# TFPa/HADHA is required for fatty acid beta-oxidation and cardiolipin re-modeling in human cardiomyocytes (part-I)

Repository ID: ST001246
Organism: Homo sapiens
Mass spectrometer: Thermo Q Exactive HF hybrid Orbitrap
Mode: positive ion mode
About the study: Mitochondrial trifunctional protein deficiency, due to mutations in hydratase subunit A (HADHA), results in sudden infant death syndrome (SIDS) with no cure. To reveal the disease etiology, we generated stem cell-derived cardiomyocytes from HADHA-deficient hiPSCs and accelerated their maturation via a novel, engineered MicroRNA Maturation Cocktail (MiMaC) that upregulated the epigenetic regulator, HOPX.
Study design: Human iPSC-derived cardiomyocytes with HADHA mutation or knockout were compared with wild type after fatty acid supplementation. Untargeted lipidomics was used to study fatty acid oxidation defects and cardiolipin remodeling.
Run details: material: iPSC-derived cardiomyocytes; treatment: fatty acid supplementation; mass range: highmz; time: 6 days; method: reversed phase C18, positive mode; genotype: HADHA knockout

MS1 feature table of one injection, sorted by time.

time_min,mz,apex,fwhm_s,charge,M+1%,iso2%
5.31,1495.589,6.6e5,2,-,-,-
5.31,1542.092,5.9e5,4,-,-,-
5.31,1681.143,5.4e5,3,-,-,-
5.31,1858.862,5.2e5,2,2,113,-
5.31,1424.044,4.8e5,5,1,59,-
5.32,1484.104,1.5e8,3,1,91,45
5.32,1506.083,3.9e6,3,1,88,-
5.32,1599.135,8.7e5,4,-,-,-
5.32,1522.063,8.5e5,3,1,132,75
5.32,1862.377,6.2e5,2,-,-,-
5.32,1862.883,5.8e5,2,-,-,-
5.33,1500.078,6.1e7,3,1,97,47
5.33,1504.162,3.6e6,3,1,76,37
5.33,1526.091,3.5e6,3,1,95,-
5.33,1615.113,2.0e6,4,1,121,61
5.33,1586.152,1.5e6,4,1,92,60
5.33,1549.120,8.5e5,4,-,-,-
5.33,1484.323,8.5e5,3,-,-,-
5.33,1878.353,6.1e5,3,-,-,-
5.35,1494.147,1.2e8,3,1,91,45
5.35,1510.121,7.4e7,3,1,96,48
5.35,1529.160,2.7e6,3,1,82,-
5.35,1596.193,2.6e6,3,1,89,-
5.35,1532.093,1.6e6,3,1,120,-
5.35,1434.088,1.1e6,4,1,99,38
5.35,1491.191,9.1e5,4,-,-,-
5.36,1536.133,7.1e6,3,1,90,-
5.36,1625.157,8.9e5,3,1,110,-
5.36,1907.428,6.9e5,2,-,-,-
5.36,1895.423,6.3e5,3,-,-,-
5.36,1526.627,5.9e5,2,-,-,-
5.36,1540.167,5.6e5,3,-,-,-
5.37,1460.104,9.1e6,4,1,98,51
5.37,1543.143,4.6e6,5,-,-,-
5.37,1600.149,4.1e6,4,-,-,-
5.37,1517.207,5.6e5,2,-,-,-
5.37,1899.946,5.3e5,3,2,197,-
5.38,1547.627,6.1e5,5,-,-,-
5.39,1520.395,4.6e6,5,1,81,43
5.39,1531.651,1.8e6,4,1,49,19
5.39,1505.138,8.1e5,3,1,68,-
5.39,1539.634,5.3e5,5,-,-,-
5.40,1520.164,7.8e8,4,1,92,46
5.40,1550.132,3.2e7,4,1,87,45
5.40,1542.143,5.2e6,5,-,-,-
5.40,1519.932,4.8e6,4,1,93,50
5.40,1532.160,1.6e6,3,-,-,-
5.40,1522.348,1.3e6,5,-,-,-
5.40,1915.940,1.1e6,2,1,44,-
5.40,1520.526,9.9e5,4,-,-,-
5.40,1910.929,9.7e5,4,2,177,-
5.40,1521.869,9.4e5,4,-,-,-
5.40,1536.599,8.4e5,4,1,72,-
5.40,1504.979,8.0e5,3,-,-,-
5.40,1490.080,7.8e5,2,1,88,-
5.40,1927.445,6.8e5,2,-,-,-
5.40,1520.735,5.9e5,4,-,-,-
5.40,1631.126,5.8e5,6,-,-,-
5.40,1916.435,5.6e5,4,-,-,-
5.41,1930.924,1.8e6,3,1,63,-
5.41,1930.429,1.8e6,3,1,89,33
5.41,1548.624,5.1e5,4,-,-,-
5.42,1553.142,5.1e6,5,-,-,-
5.42,1531.160,1.3e6,6,-,-,-
5.43,1580.107,4.1e6,4,1,106,68
5.44,1546.178,9.6e7,3,1,95,49
5.44,1570.177,5.8e7,3,1,98,-
5.44,1541.097,4.1e6,4,1,86,-
5.44,1601.153,4.0e6,8,1,67,35
5.44,1528.130,3.6e6,6,1,103,-
5.44,1502.108,2.4e6,4,1,83,43
5.44,1533.096,1.4e6,3,1,82,47
5.44,1547.285,1.2e6,2,-,-,-
5.44,1516.088,1.1e6,4,1,98,-
5.44,1546.403,8.0e5,2,1,104,-
5.44,1592.160,7.3e5,3,1,102,-
5.44,1477.085,6.7e5,4,-,-,-
5.45,1620.193,1.3e7,3,1,98,-
5.45,1576.146,6.7e6,5,1,95,85
5.45,1561.137,4.6e6,4,1,82,43
5.45,1568.165,1.4e6,7,1,108,-
5.45,1519.090,8.9e5,6,-,-,-
5.45,1532.081,7.4e5,5,-,-,-
5.45,1626.155,7.1e5,5,1,91,53
5.47,1596.193,5.0e7,4,1,101,55
5.47,1537.140,8.7e6,4,1,79,33
5.47,1560.124,2.7e6,5,-,-,-
5.47,1618.175,8.6e5,3,1,76,-
5.47,1597.304,5.9e5,4,-,-,-
5.47,1597.434,4.5e5,4,-,-,-
5.47,1572.192,7.8e7,4,1,91,46
5.47,1622.206,9.2e6,4,1,76,39
5.47,1646.209,1.7e6,4,1,127,67
5.47,1564.162,1.1e6,6,-,-,-
5.47,1558.191,7.0e5,6,-,-,-
5.47,1572.424,6.6e5,4,1,94,-
5.47,1501.087,5.9e5,9,-,-,-
5.47,1567.110,5.6e5,6,-,-,-
5.48,1536.134,5.1e6,5,-,-,-
5.48,1524.134,1.8e6,3,1,87,50
